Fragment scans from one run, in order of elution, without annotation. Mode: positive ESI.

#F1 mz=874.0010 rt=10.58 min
574.486:21 574.586:32 575.487:32 575.519:16 576.508:100 578.513:18 599.503:17 600.502:71 602.523:24 856.753:26

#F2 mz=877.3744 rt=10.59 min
575.503:16 576.506:17 577.517:100 578.521:82 579.533:14 580.537:15 603.533:65 604.537:67 606.552:3 860.775:5

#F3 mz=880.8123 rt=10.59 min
577.512:4 578.521:9 579.524:17 580.527:21 581.531:13 604.532:5 605.539:10 606.542:14 607.544:10 880.811:100

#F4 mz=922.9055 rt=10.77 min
88.113:100 551.505:7 575.511:6 577.520:14 578.529:12 580.540:12 601.508:8 606.540:6 623.489:10 905.793:13

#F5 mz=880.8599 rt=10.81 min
551.500:20 577.518:23 578.521:68 579.527:94 580.536:67 581.540:74 605.549:21 606.553:53 607.559:100 863.797:4

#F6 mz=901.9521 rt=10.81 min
577.518:6 578.523:6 600.508:8 601.518:42 602.517:100 602.621:42 603.534:27 604.538:48 628.543:9 884.772:22

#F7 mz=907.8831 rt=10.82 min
577.518:22 578.522:50 604.536:37 605.543:74 606.549:90 607.558:95 608.563:100 609.571:14 633.578:21 634.583:45

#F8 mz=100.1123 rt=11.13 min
53.042:3 55.058:98 58.069:5 70.068:3 83.088:84 100.114:100

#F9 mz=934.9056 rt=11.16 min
551.503:24 577.518:27 579.533:19 605.549:44 607.564:31 633.581:100 635.596:53 661.612:94 917.855:3 931.903:2

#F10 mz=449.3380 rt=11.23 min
59.063:56 102.129:10 324.161:5 350.347:7 362.202:5 366.169:8 366.213:10 386.350:4 414.298:4 449.334:100

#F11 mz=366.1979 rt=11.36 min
88.113:61 201.044:11 223.109:3 265.167:4 279.093:100 279.185:2 324.195:3 331.250:3 366.198:34

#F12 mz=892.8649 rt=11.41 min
577.517:7 591.570:19 593.585:57 619.601:48 621.613:8 647.633:12 827.659:9 857.708:8 875.840:13 892.857:100

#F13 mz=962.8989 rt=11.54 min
549.486:2 577.517:14 605.545:2 661.612:4 663.626:14 689.643:18 691.659:3 877.719:2 880.740:2 962.906:100

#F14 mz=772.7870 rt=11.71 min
184.071:11 293.251:4 298.270:3 473.506:4 475.523:24 492.542:4 671.582:4 712.787:4 755.764:55 772.789:100

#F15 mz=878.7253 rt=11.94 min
576.504:1 577.518:7 578.521:10 579.527:14 603.535:1 604.539:6 605.543:11 622.488:1 861.775:1 878.724:100

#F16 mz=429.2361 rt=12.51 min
88.114:9 89.117:2 102.129:7 103.131:2 165.090:5 324.988:2 368.990:3 371.162:3 383.330:2 429.240:100

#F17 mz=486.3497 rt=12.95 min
59.063:2 88.113:35 102.130:3 269.112:3 354.084:2 399.254:2 403.201:2 426.194:1 427.302:2 486.353:100

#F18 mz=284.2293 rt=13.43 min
88.113:100 143.154:4 183.113:7 197.129:6 199.180:14 201.159:9 225.123:5 239.149:5 242.149:6 284.233:65

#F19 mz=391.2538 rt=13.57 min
71.088:3 113.133:2 149.024:100 167.034:13 261.148:2 279.159:8

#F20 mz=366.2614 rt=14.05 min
88.113:64 201.047:10 223.108:4 279.093:100 282.181:2 331.248:3 366.263:24

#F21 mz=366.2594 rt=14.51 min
88.113:64 201.046:10 223.109:3 279.093:100 279.182:4 282.182:3 324.194:3 331.252:4 366.263:19

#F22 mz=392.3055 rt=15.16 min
57.073:2 71.088:3 113.133:2 149.023:100 150.027:50 167.034:12 168.037:6 262.152:2 279.159:4 280.162:7

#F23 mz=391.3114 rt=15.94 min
71.088:3 113.133:2 149.024:100 167.034:13 261.149:2 279.159:8

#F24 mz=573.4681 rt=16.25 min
59.064:19 88.112:1 182.165:1 183.178:1 183.186:1 413.269:1 415.275:2 453.177:2 513.183:4 573.464:100

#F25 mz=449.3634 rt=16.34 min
59.063:100 102.128:2 350.341:5

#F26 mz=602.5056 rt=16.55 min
88.077:6 88.113:37 212.116:2 272.953:1 525.222:3 537.250:2 555.262:2 558.951:3 584.344:1 602.512:100

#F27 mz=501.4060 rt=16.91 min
88.113:24 102.129:13 103.133:2 111.092:15 381.194:3 413.266:18 441.172:3 441.299:3 466.287:6 501.403:100

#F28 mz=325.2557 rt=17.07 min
84.082:6 88.113:100 196.143:6 208.168:5 223.107:9 238.156:16 242.185:13 264.986:10 266.186:6 325.260:67

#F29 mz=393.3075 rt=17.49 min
71.087:5 113.133:3 149.023:100 150.027:93 151.028:57 167.034:10 168.038:13 169.040:9 280.162:7 281.164:10

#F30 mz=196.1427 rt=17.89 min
73.029:9 95.027:7 112.051:30 137.072:8 137.111:8 154.067:5 154.098:37 154.976:10 179.111:6 196.146:100

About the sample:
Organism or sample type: Homo sapiens
Clinical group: scleroderma, low risk of PAH
Material: plasma
Treatment: rest
Method: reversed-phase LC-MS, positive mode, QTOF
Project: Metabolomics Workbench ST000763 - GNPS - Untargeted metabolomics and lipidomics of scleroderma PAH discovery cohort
